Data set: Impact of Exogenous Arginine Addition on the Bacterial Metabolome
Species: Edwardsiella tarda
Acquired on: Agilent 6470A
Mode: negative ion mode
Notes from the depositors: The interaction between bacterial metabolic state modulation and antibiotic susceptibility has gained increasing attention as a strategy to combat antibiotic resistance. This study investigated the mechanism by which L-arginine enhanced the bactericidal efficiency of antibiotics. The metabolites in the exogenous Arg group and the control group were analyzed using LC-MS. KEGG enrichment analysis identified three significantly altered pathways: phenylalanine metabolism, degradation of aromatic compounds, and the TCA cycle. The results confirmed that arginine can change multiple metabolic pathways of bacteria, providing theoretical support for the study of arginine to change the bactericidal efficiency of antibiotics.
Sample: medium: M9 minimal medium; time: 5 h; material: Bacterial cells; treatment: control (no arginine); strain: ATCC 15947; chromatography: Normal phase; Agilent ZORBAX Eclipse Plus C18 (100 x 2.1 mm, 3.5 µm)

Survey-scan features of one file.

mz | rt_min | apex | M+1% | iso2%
435.4273 | 10.87 | 7.4e5 | 26 | -
513.2912 | 10.88 | 1.4e6 | - | -
702.5083 | 10.89 | 2.7e6 | 44 | 11
449.2853 | 10.89 | 8.4e5 | - | -
533.2681 | 10.89 | 8.2e5 | - | -
557.2098 | 10.90 | 7.8e5 | - | -
396.8904 | 10.90 | 6.4e5 | - | -
860.8487 | 10.93 | 1.2e6 | - | -
622.3125 | 10.93 | 8.3e5 | 35 | -
112.9863 | 10.94 | 5.8e6 | - | -
656.8852 | 10.94 | 5.1e6 | - | -
374.9059 | 10.94 | 2.2e6 | - | -
118.9254 | 10.94 | 1.1e6 | - | -
426.9223 | 10.94 | 1.0e6 | - | -
494.9101 | 10.94 | 9.1e5 | - | -
435.2165 | 10.94 | 8.0e5 | - | -
662.4770 | 10.95 | 3.3e6 | 39 | -
318.9515 | 10.95 | 8.2e5 | - | -
630.8856 | 10.95 | 7.0e5 | - | -
238.9310 | 10.97 | 2.5e6 | - | -
510.8807 | 10.97 | 1.5e6 | - | -
453.9255 | 10.97 | 1.5e6 | - | -
589.9008 | 10.97 | 1.3e6 | - | -
308.9154 | 10.97 | 1.1e6 | - | -
600.2526 | 10.97 | 8.9e5 | 33 | -
240.9280 | 10.97 | 8.0e5 | - | -
376.9025 | 10.97 | 6.8e5 | - | -
1047.5685 | 10.98 | 6.5e5 | 63 | -
306.9186 | 11.00 | 3.1e6 | - | -
442.8934 | 11.00 | 1.7e6 | - | -
538.8675 | 11.01 | 8.3e5 | - | -
622.3377 | 11.03 | 1.3e6 | 37 | -
470.8802 | 11.03 | 1.2e6 | - | -
1025.5864 | 11.04 | 2.3e6 | 57 | -
499.2807 | 11.04 | 1.5e6 | 65 | -
118.9255 | 11.04 | 1.2e6 | - | -
609.2572 | 11.04 | 9.5e5 | - | -
130.9165 | 11.04 | 7.4e5 | - | -
1039.6025 | 11.04 | 7.0e5 | - | -
928.8364 | 11.04 | 6.9e5 | - | -
541.2694 | 11.05 | 3.3e6 | 32 | -
532.2649 | 11.05 | 3.1e6 | - | -
985.5552 | 11.05 | 2.1e6 | 52 | -
446.4350 | 11.05 | 6.6e5 | - | -
452.1279 | 11.05 | 6.5e5 | - | -
449.2304 | 11.06 | 1.3e6 | - | -
646.8560 | 11.06 | 9.1e5 | - | -
857.1931 | 11.08 | 8.9e5 | 35 | -
1011.5711 | 11.08 | 7.6e5 | 53 | -
603.1998 | 11.08 | 6.7e5 | 37 | -
721.2176 | 11.09 | 2.6e6 | 32 | -
112.3168 | 11.09 | 2.2e6 | - | -
789.2052 | 11.09 | 1.3e6 | 36 | -
112.3192 | 11.09 | 1.0e6 | - | -
450.2875 | 11.09 | 7.3e5 | - | -
435.2864 | 11.09 | 6.9e5 | - | -
173.9251 | 11.10 | 4.9e6 | - | -
394.8897 | 11.10 | 1.7e6 | - | -
507.2246 | 11.10 | 1.4e6 | 27 | 30
174.9251 | 11.10 | 6.5e5 | - | -
653.2298 | 11.11 | 4.9e6 | 32 | -
449.4435 | 11.12 | 1.3e6 | 26 | -
435.2693 | 11.12 | 1.0e6 | - | -
519.2955 | 11.15 | 2.2e6 | 66 | -
334.9060 | 11.15 | 2.0e6 | - | -
402.8933 | 11.15 | 1.9e6 | 18 | -
578.8685 | 11.15 | 1.1e6 | - | -
556.3038 | 11.15 | 7.0e5 | 38 | -
695.5038 | 11.16 | 5.4e6 | 53 | 16
112.9892 | 11.18 | 1.5e6 | - | -
341.2689 | 11.19 | 2.5e6 | 20 | -
317.9506 | 11.19 | 2.1e6 | - | -
249.9633 | 11.19 | 1.8e6 | - | -
113.0060 | 11.20 | 1.3e6 | - | -
250.9641 | 11.20 | 6.6e5 | - | -
113.9876 | 11.21 | 2.4e6 | - | -
431.2385 | 11.21 | 2.3e6 | 22 | -
499.2256 | 11.21 | 1.8e6 | 28 | -
567.2132 | 11.21 | 1.5e6 | 23 | -
635.2011 | 11.21 | 8.9e5 | 38 | -
703.1891 | 11.21 | 6.5e5 | - | -
637.5888 | 11.22 | 7.3e5 | 50 | -
266.9186 | 11.23 | 1.5e6 | - | -
190.9274 | 11.24 | 2.4e6 | - | -
170.9431 | 11.26 | 9.0e5 | - | -
691.1889 | 11.28 | 1.4e6 | - | -
759.1769 | 11.28 | 8.9e5 | 35 | -
115.9145 | 11.28 | 6.5e5 | - | -
487.2258 | 11.29 | 5.7e6 | 22 | -
555.2132 | 11.29 | 4.4e6 | 25 | -
623.2011 | 11.29 | 2.4e6 | 24 | -
298.9424 | 11.29 | 1.3e6 | - | -
723.5354 | 11.29 | 9.4e5 | 46 | -
505.1845 | 11.29 | 6.7e5 | - | -
827.1649 | 11.29 | 6.5e5 | - | -
383.1889 | 11.30 | 3.2e6 | 25 | -
329.2691 | 11.30 | 3.2e6 | 22 | -
397.2438 | 11.30 | 1.3e6 | 29 | -
589.5171 | 11.30 | 1.3e6 | 42 | -
657.5053 | 11.30 | 1.3e6 | 38 | -
412.1916 | 11.30 | 1.2e6 | 32 | -
725.4934 | 11.30 | 8.0e5 | 34 | -
429.1934 | 11.30 | 7.1e5 | - | -
601.2070 | 11.30 | 7.0e5 | 42 | -
413.2215 | 11.31 | 3.1e6 | 24 | -
481.2087 | 11.31 | 1.5e6 | 31 | -
549.1965 | 11.31 | 1.2e6 | 24 | -
617.1841 | 11.31 | 1.1e6 | 23 | -
465.2311 | 11.31 | 8.6e5 | 31 | -
341.2220 | 11.31 | 8.1e5 | - | -
113.0069 | 11.32 | 1.2e6 | - | -
591.2912 | 11.34 | 3.8e6 | 30 | -
659.2788 | 11.35 | 1.1e6 | 29 | -
362.9404 | 11.36 | 3.6e6 | 18 | 14
115.9213 | 11.37 | 5.8e6 | - | -
650.8682 | 11.37 | 2.5e6 | 13 | -
688.4925 | 11.37 | 2.1e6 | 46 | 12
718.8561 | 11.37 | 1.5e6 | - | -
498.9150 | 11.37 | 9.0e5 | - | -
786.8441 | 11.37 | 7.9e5 | - | -
582.8803 | 11.38 | 4.1e6 | 11 | -
622.3148 | 11.38 | 1.8e6 | 33 | -
430.9275 | 11.38 | 1.2e6 | 22 | -
144.9980 | 11.38 | 1.0e6 | - | -
226.9653 | 11.39 | 4.1e6 | 13 | -
294.9528 | 11.39 | 3.1e6 | 18 | -
130.9488 | 11.39 | 8.8e5 | - | -
504.8645 | 11.39 | 7.4e5 | - | -
431.3372 | 11.40 | 6.8e5 | - | -
115.9421 | 11.42 | 1.1e6 | - | -
130.9702 | 11.42 | 8.9e5 | - | -
420.9063 | 11.42 | 7.4e5 | - | -
228.9628 | 11.43 | 7.2e5 | - | -
780.8270 | 11.44 | 7.8e5 | - | -
449.2828 | 11.45 | 6.9e5 | - | -
464.8630 | 11.48 | 1.0e6 | - | -
284.9314 | 11.48 | 7.9e5 | - | -
712.8390 | 11.49 | 1.7e6 | - | -
579.2249 | 11.49 | 1.3e6 | 25 | -
560.8856 | 11.49 | 6.6e5 | - | -
352.9196 | 11.50 | 7.4e5 | - | -
492.8982 | 11.53 | 1.1e6 | - | -
622.8564 | 11.53 | 8.1e5 | - | -
842.7977 | 11.53 | 7.2e5 | - | -
414.5460 | 11.53 | 6.7e5 | - | -
644.8512 | 11.54 | 3.3e6 | 12 | -
174.9136 | 11.54 | 1.7e6 | - | -
441.8915 | 11.54 | 1.7e6 | - | -
633.1974 | 11.54 | 1.0e6 | 28 | -
444.8808 | 11.54 | 8.8e5 | - | -
431.3372 | 11.55 | 3.8e6 | 33 | -
356.9233 | 11.55 | 2.0e6 | 21 | 19
311.9338 | 11.55 | 1.4e6 | - | -
482.8764 | 11.55 | 9.3e5 | - | -
130.9161 | 11.55 | 8.7e5 | - | -
612.8343 | 11.55 | 7.1e5 | - | -
638.8342 | 11.56 | 5.7e6 | 11 | 8
403.5550 | 11.56 | 3.8e6 | - | -
706.8220 | 11.56 | 2.9e6 | - | -
424.9108 | 11.56 | 1.9e6 | 20 | -
774.8099 | 11.56 | 1.4e6 | - | -
174.9644 | 11.57 | 2.2e6 | - | -
373.9042 | 11.58 | 1.5e6 | - | -
414.8893 | 11.58 | 1.4e6 | - | -
836.7803 | 11.58 | 8.7e5 | - | -
324.1335 | 11.58 | 6.4e5 | - | -
486.8813 | 11.59 | 1.3e6 | - | -
554.8688 | 11.59 | 1.2e6 | - | -
768.7928 | 11.60 | 1.4e6 | - | -
544.8467 | 11.60 | 7.9e5 | - | -
278.9143 | 11.61 | 1.7e6 | - | -
511.3032 | 11.61 | 7.1e5 | - | -
404.0564 | 11.62 | 1.0e6 | - | -
115.9221 | 11.63 | 4.3e6 | - | -
161.9471 | 11.63 | 3.5e6 | - | -
592.3635 | 11.63 | 8.8e5 | 67 | -
291.9058 | 11.63 | 7.9e5 | - | -
526.8333 | 11.63 | 6.8e5 | - | -
174.9519 | 11.64 | 4.2e6 | - | -
503.8623 | 11.64 | 8.2e5 | - | -
492.2727 | 11.66 | 5.6e6 | 48 | -
289.9373 | 11.66 | 1.1e6 | - | -
505.2805 | 11.67 | 5.0e6 | 52 | -
1011.5709 | 11.67 | 1.5e6 | - | -
418.8940 | 11.67 | 1.5e6 | - | -
700.8048 | 11.68 | 2.0e6 | - | -
565.2090 | 11.68 | 1.9e6 | - | -
632.8170 | 11.70 | 2.1e6 | - | -
506.2861 | 11.71 | 1.6e6 | - | -
290.9336 | 11.71 | 1.3e6 | - | -
476.8594 | 11.71 | 8.8e5 | - | -
174.9112 | 11.72 | 1.7e6 | - | -
493.2760 | 11.72 | 1.0e6 | - | -
985.5550 | 11.74 | 1.6e6 | 57 | -
1012.5742 | 11.75 | 8.2e5 | - | -
592.8367 | 11.76 | 7.5e5 | - | -
207.9666 | 11.76 | 6.9e5 | - | -
654.8072 | 11.78 | 9.2e5 | - | -
524.8483 | 11.80 | 1.3e6 | - | -
499.2805 | 11.80 | 9.3e5 | 64 | -
